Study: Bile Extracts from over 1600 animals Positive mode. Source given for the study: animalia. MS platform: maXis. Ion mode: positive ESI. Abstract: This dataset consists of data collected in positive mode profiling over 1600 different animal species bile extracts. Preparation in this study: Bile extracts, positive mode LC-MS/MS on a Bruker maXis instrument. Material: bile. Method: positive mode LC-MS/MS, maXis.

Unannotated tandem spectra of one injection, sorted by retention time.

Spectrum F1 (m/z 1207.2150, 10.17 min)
m/z          intensidade
-------------------------
158.962      41
226.951      100
467.051      7
507.096      50
508.100      16
509.095      12
541.122      49
542.116      30
543.099      11
581.117      11
582.116      7
615.141      21
616.141      9
1003.253     73
1004.252     65
1005.241     63
1006.247     45
1007.239     15

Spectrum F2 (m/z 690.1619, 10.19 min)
m/z          intensidade
-------------------------
167.056      6
168.053      3
169.050      2
225.038      3
227.033      4
239.094      6
240.094      4
241.091      4
301.062      3
358.067      3
359.034      6
360.032      5
361.027      10
362.024      5
431.088      3
686.444      4
687.436      3
690.161      100

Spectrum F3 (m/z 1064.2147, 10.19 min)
m/z          intensidade
-------------------------
226.959      6
541.131      3
1003.005     3
1003.062     4
1003.117     6
1003.246     32
1004.053     3
1004.168     11
1004.252     39
1005.242     28
1006.108     3
1006.168     5
1006.243     19
1007.250     10
1008.251     5
1009.235     2
1062.217     4
1064.222     100

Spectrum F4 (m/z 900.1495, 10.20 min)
m/z          intensidade
-------------------------
218.046      6
226.954      6
299.065      6
336.942      6
362.934      7
405.800      5
628.544      5
648.532      7
832.698      5
896.874      5
897.137      7
900.157      100

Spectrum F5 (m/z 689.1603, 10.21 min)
m/z          intensidade
-------------------------
167.055      5
225.043      4
227.040      3
239.094      6
240.096      4
241.092      4
299.061      3
301.058      3
355.065      3
356.071      3
357.066      4
359.027      8
360.029      8
361.026      10
362.025      3
431.083      5
686.438      4
689.157      100

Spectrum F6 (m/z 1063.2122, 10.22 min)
m/z          intensidade
-------------------------
167.064      2
226.934      3
226.954      3
299.060      2
357.061      3
359.045      2
541.123      2
931.203      2
1003.152     5
1003.234     17
1004.255     20
1005.058     2
1005.245     26
1006.253     14
1007.217     6
1008.291     3
1061.193     3
1063.214     100

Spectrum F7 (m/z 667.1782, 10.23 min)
m/z          intensidade
-------------------------
158.941      12
158.964      23
167.058      23
223.065      16
225.042      49
226.948      21
239.091      51
285.006      23
299.051      27
303.017      12
341.016      15
343.000      12
355.076      30
356.073      15
359.029      100
360.031      35
361.026      32
429.089      16

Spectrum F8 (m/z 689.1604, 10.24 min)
m/z          intensidade
-------------------------
167.057      8
225.040      5
226.044      5
227.039      4
239.094      10
240.096      5
241.093      5
299.061      5
355.069      5
356.072      4
357.066      8
359.027      12
360.029      12
361.027      18
362.030      4
431.082      6
686.437      6
689.159      100

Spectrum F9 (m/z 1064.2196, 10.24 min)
m/z          intensidade
-------------------------
158.961      6
167.057      4
223.070      4
226.951      8
373.115      4
431.076      5
541.103      4
857.226      4
929.200      5
931.236      4
932.234      4
1003.265     25
1004.139     7
1004.253     33
1005.261     20
1006.232     11
1007.259     10
1064.218     100

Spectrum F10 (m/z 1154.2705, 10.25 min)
m/z          intensidade
-------------------------
223.070      5
226.949      5
355.068      7
429.100      5
467.096      5
507.059      5
507.102      9
508.093      6
509.096      7
541.125      27
542.098      14
543.121      8
615.116      5
616.132      7
1003.196     6
1003.243     7
1005.263     5
1154.271     100

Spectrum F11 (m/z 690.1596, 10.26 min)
m/z          intensidade
-------------------------
167.056      8
225.043      5
227.048      5
239.093      6
241.088      5
301.057      4
357.069      5
359.038      10
360.033      11
360.982      4
361.025      11
362.029      6
431.056      4
431.086      8
432.091      5
686.436      7
687.445      5
690.158      100

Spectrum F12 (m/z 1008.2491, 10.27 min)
m/z          intensidade
-------------------------
1003.252     5
1004.247     61
1005.244     100
1006.244     68
1008.244     19

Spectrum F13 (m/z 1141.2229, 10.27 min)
m/z          intensidade
-------------------------
433.070      4
467.098      7
507.082      9
508.096      5
541.125      13
542.118      8
543.120      6
615.110      4
1003.039     5
1003.241     100
1004.065     6
1004.254     93
1005.248     92
1006.142     8
1006.248     53
1007.256     30
1008.255     12
1009.258     8

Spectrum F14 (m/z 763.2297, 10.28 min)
m/z          intensidade
-------------------------
158.972      4
181.068      5
200.959      6
216.916      5
223.063      7
226.949      23
237.040      4
237.077      54
238.081      16
239.079      27
240.073      6
312.107      5
352.904      4
355.079      6
359.026      7
692.154      5
693.170      4
763.237      100

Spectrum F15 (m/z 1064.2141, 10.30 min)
m/z          intensidade
-------------------------
167.060      4
226.952      6
301.057      3
360.018      3
420.878      5
467.097      3
929.212      3
930.246      2
1003.121     3
1003.242     14
1004.233     21
1005.164     6
1005.251     12
1006.246     7
1007.225     3
1007.262     4
1061.195     5
1064.218     100

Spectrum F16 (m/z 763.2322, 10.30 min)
m/z          intensidade
-------------------------
158.966      9
181.071      10
200.952      6
216.919      14
218.923      13
223.062      7
226.950      34
237.081      70
238.078      19
239.076      29
240.079      7
299.064      9
311.105      8
355.060      9
431.088      9
627.561      6
694.597      6
763.236      100

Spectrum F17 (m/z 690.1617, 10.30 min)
m/z          intensidade
-------------------------
168.054      8
216.923      18
226.951      15
227.034      9
239.096      26
241.084      7
286.007      6
287.007      9
301.058      14
305.003      7
359.033      17
360.023      11
361.021      19
362.012      9
363.019      17
686.456      11
687.443      10
690.156      100

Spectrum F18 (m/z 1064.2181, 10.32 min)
m/z          intensidade
-------------------------
168.063      3
226.946      11
299.068      2
300.058      3
357.053      3
362.939      4
447.113      3
541.113      4
565.046      3
1003.255     10
1004.238     6
1005.203     8
1005.250     12
1006.222     4
1006.263     5
1007.242     5
1008.234     4
1064.218     100

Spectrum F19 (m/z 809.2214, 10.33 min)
m/z          intensidade
-------------------------
146.980      6
158.968      4
165.005      4
184.074      10
185.991      4
225.067      5
237.079      100
238.077      26
239.077      26
240.076      6
241.078      4
270.981      4
355.066      3
439.246      4
464.258      4
528.264      5
807.656      4
809.216      86

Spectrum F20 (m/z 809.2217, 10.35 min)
m/z          intensidade
-------------------------
132.951      6
184.074      11
193.786      5
200.918      6
200.946      8
223.064      6
225.021      9
226.953      17
237.026      7
237.077      97
238.077      39
239.080      36
299.071      5
336.920      6
349.211      5
675.449      5
806.649      7
809.215      100

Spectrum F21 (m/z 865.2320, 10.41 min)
m/z          intensidade
-------------------------
158.963      5
167.059      3
226.950      12
270.985      4
285.005      4
299.066      6
301.056      3
355.041      4
355.077      10
356.073      8
357.071      10
359.035      4
360.026      3
361.016      3
373.084      4
375.096      3
429.087      3
865.223      100

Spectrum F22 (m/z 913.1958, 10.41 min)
m/z          intensidade
-------------------------
223.061      3
226.947      7
285.004      4
287.003      3
299.037      3
299.062      4
300.058      3
355.081      9
356.074      6
357.059      3
359.024      4
361.029      3
371.105      3
374.067      3
430.090      3
431.067      4
911.186      3
913.197      100

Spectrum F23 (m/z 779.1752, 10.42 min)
m/z          intensidade
-------------------------
167.058      8
181.073      8
184.074      37
200.952      14
226.952      11
237.078      48
238.079      19
239.079      30
299.064      23
300.063      9
301.052      19
355.068      13
359.019      9
361.018      9
416.032      9
417.042      8
643.531      15
779.172      100

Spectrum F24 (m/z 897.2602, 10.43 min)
m/z          intensidade
-------------------------
223.063      2
226.950      2
239.097      2
299.062      6
300.062      3
301.053      2
355.075      8
356.073      6
357.066      7
358.065      2
359.031      5
360.027      2
361.025      2
371.103      2
373.096      3
375.082      2
431.089      2
897.255      100

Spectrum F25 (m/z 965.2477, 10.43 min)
m/z          intensidade
-------------------------
253.068      8
327.083      16
401.106      79
402.104      22
403.097      13
467.106      19
475.120      35
476.120      14
541.120      63
542.121      32
543.122      26
615.132      14
897.260      100
898.262      85
899.256      73
900.172      8
900.254      31
901.252      12

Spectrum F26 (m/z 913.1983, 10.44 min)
m/z          intensidade
-------------------------
158.964      8
225.048      5
226.950      15
285.005      5
299.055      7
300.067      6
355.063      17
356.070      7
357.060      8
360.022      5
361.022      5
371.105      7
373.083      3
430.099      3
853.215      4
855.233      3
911.185      6
913.203      100

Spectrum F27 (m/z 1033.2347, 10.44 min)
m/z          intensidade
-------------------------
226.951      2
401.109      3
541.121      2
543.125      2
897.258      100
898.071      5
898.258      89
899.034      2
899.092      5
899.256      70
900.257      39
901.119      2
901.252      13
902.256      4

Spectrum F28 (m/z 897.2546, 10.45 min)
m/z          intensidade
-------------------------
167.053      2
223.061      2
285.009      1
299.062      5
300.058      3
301.058      2
355.070      8
356.069      6
357.068      5
358.066      2
359.027      3
360.027      2
361.026      2
371.102      2
372.099      2
373.096      2
429.086      2
897.254      100

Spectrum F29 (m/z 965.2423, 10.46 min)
m/z          intensidade
-------------------------
327.084      15
401.102      74
402.104      21
403.104      9
467.100      21
468.100      8
475.119      27
476.122      13
541.119      70
542.125      37
543.117      21
615.138      12
616.141      7
897.256      100
898.255      84
899.254      79
900.257      37
901.248      14

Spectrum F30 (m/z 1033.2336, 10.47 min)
m/z          intensidade
-------------------------
401.097      4
402.103      2
543.119      2
896.995      3
897.255      100
898.034      2
898.259      88
899.255      76
900.257      41
901.260      11
902.254      2
902.276      2

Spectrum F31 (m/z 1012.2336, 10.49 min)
m/z          intensidade
-------------------------
373.067      13
447.089      73
448.088      22
449.078      13
467.095      19
521.107      18
541.120      62
542.118      36
543.119      21
615.144      15
616.130      10
617.128      8
943.239      95
944.243      100
945.117      11
945.239      91
946.229      39
947.244      25

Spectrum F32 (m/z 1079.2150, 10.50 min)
m/z          intensidade
-------------------------
447.090      2
943.038      4
943.242      100
943.987      3
944.240      86
945.039      3
945.243      71
946.023      2
946.086      3
946.239      37
947.249      15
948.241      3

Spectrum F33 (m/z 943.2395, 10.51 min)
m/z          intensidade
-------------------------
223.064      2
237.078      8
238.080      3
239.084      2
285.009      2
299.059      4
300.063      2
301.062      2
355.068      8
356.068      6
357.067      5
359.028      4
360.025      2
371.102      2
373.086      2
429.086      2
431.085      2
943.241      100

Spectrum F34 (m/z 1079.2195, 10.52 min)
m/z          intensidade
-------------------------
447.089      4
541.123      2
542.126      3
942.990      3
943.240      100
944.001      3
944.246      98
945.045      4
945.243      90
946.020      2
946.237      48
947.054      3
947.166      5
947.241      20
948.237      6

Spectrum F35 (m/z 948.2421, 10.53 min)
m/z          intensidade
-------------------------
943.253      2
944.245      48
945.241      100
946.243      74
948.238      19

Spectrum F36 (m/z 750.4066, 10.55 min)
m/z          intensidade
-------------------------
226.944      2
270.975      2
544.267      2
616.567      13
693.307      3
695.334      2
709.163      3
709.200      3
709.379      100
710.240      3
710.378      38
711.142      2
711.236      3
711.378      46
712.249      3
712.378      16
713.400      3

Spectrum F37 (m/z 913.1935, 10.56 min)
m/z          intensidade
-------------------------
223.064      4
225.045      2
285.004      2
299.061      7
300.060      4
301.056      2
355.069      8
356.066      5
357.067      6
359.026      4
360.030      2
361.024      2
371.095      3
372.098      2
429.086      2
430.087      2
431.085      3
913.195      100

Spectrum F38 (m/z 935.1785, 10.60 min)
m/z          intensidade
-------------------------
223.065      10
226.949      15
237.078      28
299.062      27
355.070      49
359.027      22
371.101      13
429.091      15
467.025      10
467.101      98
468.096      30
469.103      24
491.063      100
492.065      33
493.062      22
541.115      13
565.080      20
935.185      12

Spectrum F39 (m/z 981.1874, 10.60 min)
m/z          intensidade
-------------------------
226.955      22
467.101      74
468.107      30
469.094      18
470.093      10
490.998      12
491.067      100
492.067      32
493.065      20
913.193      37
914.194      35
915.179      24
916.207      23
917.201      12
935.165      18
936.164      14
937.184      19
938.195      15

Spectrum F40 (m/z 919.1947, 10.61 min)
m/z          intensidade
-------------------------
226.953      3
914.200      4
915.005      4
915.201      68
915.936      3
916.023      4
916.199      100
916.972      2
917.195      64
919.197      14

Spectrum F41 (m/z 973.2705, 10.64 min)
m/z          intensidade
-------------------------
135.001      17
158.962      30
226.951      100
294.922      21
336.927      13
362.918      71
430.918      48
469.101      15
498.885      32
544.118      15
566.887      21
668.596      19
836.618      29
836.658      42
837.680      27
902.232      15
913.202      14
915.206      16

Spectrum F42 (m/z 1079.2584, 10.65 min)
m/z          intensidade
-------------------------
226.953      4
355.052      2
371.095      2
943.241      6
944.160      2
944.241      4
945.234      5
946.233      2
1077.266     100
1079.263     93

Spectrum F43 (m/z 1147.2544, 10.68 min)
m/z          intensidade
-------------------------
467.100      23
507.094      11
541.119      100
542.120      49
543.119      36
544.119      12
581.113      38
582.111      18
583.112      15
615.139      33
616.139      21
617.139      12
655.132      15
1077.268     51
1078.269     57
1079.266     53
1080.266     35
1081.266     19

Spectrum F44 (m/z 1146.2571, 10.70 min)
m/z          intensidade
-------------------------
467.101      28
468.104      11
507.094      14
541.120      100
542.120      55
543.119      33
581.112      41
582.114      18
583.109      14
615.141      35
616.142      23
617.141      16
655.134      15
1077.267     56
1078.267     64
1079.269     62
1080.265     34
1081.268     17

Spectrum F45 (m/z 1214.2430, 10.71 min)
m/z          intensidade
-------------------------
541.122      9
542.117      6
543.120      6
581.113      8
615.137      5
616.143      3
617.143      3
655.124      3
1077.050     4
1077.269     97
1078.029     3
1078.268     98
1079.267     100
1080.021     2
1080.270     66
1081.267     35
1082.263     12
1083.279     3

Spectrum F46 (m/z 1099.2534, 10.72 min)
m/z          intensidade
-------------------------
299.065      7
355.074      9
467.099      28
468.106      11
469.102      10
507.100      10
541.121      100
542.123      48
543.119      32
544.106      8
581.112      19
582.107      12
583.109      7
615.136      26
616.140      18
617.145      9
618.146      6
655.128      10

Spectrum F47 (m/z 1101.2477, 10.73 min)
m/z          intensidade
-------------------------
211.017      6
239.095      5
467.100      30
468.099      17
469.100      13
507.092      9
541.121      100
542.120      43
543.117      37
544.122      17
581.112      15
582.108      8
583.109      7
615.140      32
616.139      19
617.135      11
618.140      5
655.132      10

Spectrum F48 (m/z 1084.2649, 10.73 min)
m/z          intensidade
-------------------------
1079.263     27
1080.263     100
1081.263     98
1082.263     57
1084.261     9

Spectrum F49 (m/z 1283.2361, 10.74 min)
m/z          intensidade
-------------------------
158.963      29
226.898      7
226.951      100
507.091      13
541.113      34
542.116      21
543.122      9
581.103      18
583.117      8
615.131      13
616.143      14
617.150      8
1077.146     10
1077.261     50
1078.270     52
1079.269     52
1080.261     30
1081.246     16

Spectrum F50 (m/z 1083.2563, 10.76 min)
m/z          intensidade
-------------------------
1078.260     20
1079.258     89
1080.260     100
1080.997     2
1081.259     69
1083.256     14

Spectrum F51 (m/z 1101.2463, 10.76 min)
m/z          intensidade
-------------------------
211.013      8
359.053      7
467.098      35
468.096      15
469.093      9
507.098      11
541.117      100
542.113      48
543.114      39
544.118      12
581.110      18
582.105      10
583.108      8
615.138      31
616.132      16
617.145      16
655.123      8
689.133      7

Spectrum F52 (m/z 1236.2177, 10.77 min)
m/z          intensidade
-------------------------
467.090      25
468.096      8
469.100      9
507.095      14
508.098      13
541.115      100
542.118      42
543.119      41
544.096      9
581.104      47
582.104      17
583.105      22
615.141      34
616.138      22
617.127      11
618.125      6
655.135      19
656.135      9

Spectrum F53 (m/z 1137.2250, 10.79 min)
m/z          intensidade
-------------------------
241.078      6
299.070      10
355.070      12
357.065      13
429.070      7
541.111      12
581.092      7
582.111      7
1003.237     8
1077.262     42
1078.272     24
1079.269     38
1080.144     7
1080.283     23
1081.256     15
1082.231     7
1083.204     6
1137.237     100

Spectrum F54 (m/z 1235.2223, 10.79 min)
m/z          intensidade
-------------------------
467.096      26
468.100      13
469.102      8
507.089      10
541.114      100
542.122      40
543.118      33
544.114      13
581.107      42
582.106      19
583.109      19
615.137      41
616.134      18
617.138      15
655.131      14
656.129      10
689.149      8
1231.281     7

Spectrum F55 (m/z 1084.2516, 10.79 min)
m/z          intensidade
-------------------------
1079.264     30
1080.056     5
1080.259     100
1080.967     2
1081.258     93
1082.259     54
1084.256     9

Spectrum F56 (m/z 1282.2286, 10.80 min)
m/z          intensidade
-------------------------
158.965      46
226.951      100
507.091      11
541.118      44
542.123      15
543.089      7
581.066      11
581.119      13
582.114      9
583.104      12
615.139      10
1077.258     38
1078.265     55
1079.180     10
1079.257     37
1080.203     14
1080.267     24
1081.281     11

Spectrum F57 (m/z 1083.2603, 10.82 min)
m/z          intensidade
-------------------------
1078.270     18
1079.266     87
1080.263     100
1081.264     65
1083.260     15

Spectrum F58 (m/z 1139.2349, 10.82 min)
m/z          intensidade
-------------------------
226.950      8
355.073      5
357.076      7
467.096      5
507.092      9
541.117      33
581.113      12
615.108      5
615.153      13
655.090      6
1077.266     28
1078.239     15
1079.276     12
1080.277     8
1137.050     12
1137.117     13
1137.239     100
1139.221     75

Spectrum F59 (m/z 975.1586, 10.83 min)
m/z          intensidade
-------------------------
184.932      5
226.952      23
299.071      7
336.335      5
362.885      5
362.925      17
686.430      5
880.342      5
972.980      6
973.163      100
975.153      80

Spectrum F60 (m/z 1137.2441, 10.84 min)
m/z          intensidade
-------------------------
167.060      7
226.951      11
239.095      7
299.064      13
355.066      7
356.075      6
357.073      7
360.015      6
361.022      8
371.083      7
372.102      7
429.079      6
1077.160     6
1077.275     11
1078.273     20
1079.273     22
1080.273     10
1137.248     100

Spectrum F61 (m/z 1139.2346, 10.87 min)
m/z          intensidade
-------------------------
226.960      18
467.104      15
541.124      33
581.108      9
615.147      7
655.094      8
655.138      10
1005.260     8
1077.184     16
1077.274     12
1078.259     8
1079.286     11
1080.270     10
1081.222     9
1137.033     12
1137.129     15
1137.236     68
1139.238     100

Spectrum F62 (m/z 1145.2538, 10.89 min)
m/z          intensidade
-------------------------
467.100      29
468.104      10
507.098      11
541.119      100
542.118      51
543.113      33
544.115      10
581.111      40
582.112      18
615.142      37
616.139      22
617.142      17
655.134      16
1077.267     48
1078.264     52
1079.268     44
1080.269     23
1081.275     14

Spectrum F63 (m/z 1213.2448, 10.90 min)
m/z          intensidade
-------------------------
158.958      6
430.868      5
541.121      23
542.126      6
543.124      9
581.076      7
581.112      7
615.144      5
616.130      5
655.128      5
1077.269     100
1078.120     8
1078.267     89
1079.075     5
1079.269     89
1080.264     54
1081.245     21
1082.283     9

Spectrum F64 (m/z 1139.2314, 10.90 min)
m/z          intensidade
-------------------------
226.952      31
362.925      9
371.102      11
467.106      10
541.069      12
541.115      34
581.072      10
615.132      15
655.124      8
1005.225     9
1077.273     37
1078.254     20
1079.264     21
1080.271     8
1081.262     11
1137.040     10
1137.233     87
1139.231     100

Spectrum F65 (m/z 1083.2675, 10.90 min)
m/z          intensidade
-------------------------
1078.267     23
1079.005     3
1079.270     89
1079.982     4
1080.266     100
1081.017     3
1081.266     73
1083.265     18

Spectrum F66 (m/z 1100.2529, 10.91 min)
m/z          intensidade
-------------------------
226.956      19
361.023      7
433.068      10
467.106      33
468.108      18
469.105      11
507.088      8
541.118      100
542.122      47
543.116      42
544.116      15
581.118      14
582.070      7
582.121      12
583.117      9
615.129      31
616.145      11
655.122      9

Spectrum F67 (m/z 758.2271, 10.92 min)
m/z          intensidade
-------------------------
149.045      16
167.055      37
225.042      33
239.094      56
240.093      12
281.052      15
285.011      11
299.059      100
300.061      24
344.972      12
355.067      33
356.073      11
359.024      66
360.027      23
415.035      33
416.030      13
429.086      28
503.102      15

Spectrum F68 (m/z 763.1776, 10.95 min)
m/z          intensidade
-------------------------
167.053      7
225.042      6
239.095      7
240.094      3
241.093      2
299.058      10
300.062      8
301.055      8
302.055      2
355.069      5
357.067      3
359.029      7
360.030      5
361.024      6
416.035      3
417.033      4
430.089      3
763.174      100

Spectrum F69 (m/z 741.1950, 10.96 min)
m/z          intensidade
-------------------------
149.045      11
167.017      7
167.054      49
221.085      10
225.043      38
239.093      52
240.094      13
281.050      16
285.010      10
299.059      100
300.060      35
301.062      12
344.973      21
355.072      12
359.023      47
360.025      10
415.030      16
429.079      8

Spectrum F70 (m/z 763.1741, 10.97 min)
m/z          intensidade
-------------------------
167.054      5
225.043      3
227.038      2
239.094      5
240.093      2
299.061      8
300.057      4
301.057      5
344.973      2
355.065      2
356.071      2
357.068      2
359.027      5
360.027      4
361.027      4
415.035      2
417.034      2
763.175      100

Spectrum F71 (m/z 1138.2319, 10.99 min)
m/z          intensidade
-------------------------
123.045      5
216.933      6
226.953      25
357.031      7
430.908      7
515.875      5
523.224      6
565.055      5
836.661      7
1077.276     7
1078.270     6
1080.263     7
1138.226     100

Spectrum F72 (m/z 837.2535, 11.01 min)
m/z          intensidade
-------------------------
101.075      9
146.985      4
158.959      9
226.951      100
237.077      6
294.911      5
294.943      9
299.067      7
362.922      22
363.921      5
430.863      5
430.919      20
498.900      7
765.167      9
766.091      4
767.185      8
834.670      7
837.254      73

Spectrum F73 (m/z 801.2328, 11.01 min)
m/z          intensidade
-------------------------
158.960      8
167.056      48
168.056      9
225.042      14
226.953      30
239.095      27
281.049      13
299.061      100
300.065      28
301.056      10
355.063      20
359.031      44
360.042      12
415.038      15
416.034      9
429.084      15
430.089      15
503.113      12

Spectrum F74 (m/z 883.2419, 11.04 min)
m/z          intensidade
-------------------------
158.961      4
200.956      4
216.928      4
226.949      15
237.079      29
238.079      9
239.078      14
240.087      6
270.978      24
300.064      4
362.939      4
474.938      6
532.958      4
764.179      4
812.475      6
813.523      7
881.495      4
883.241      100
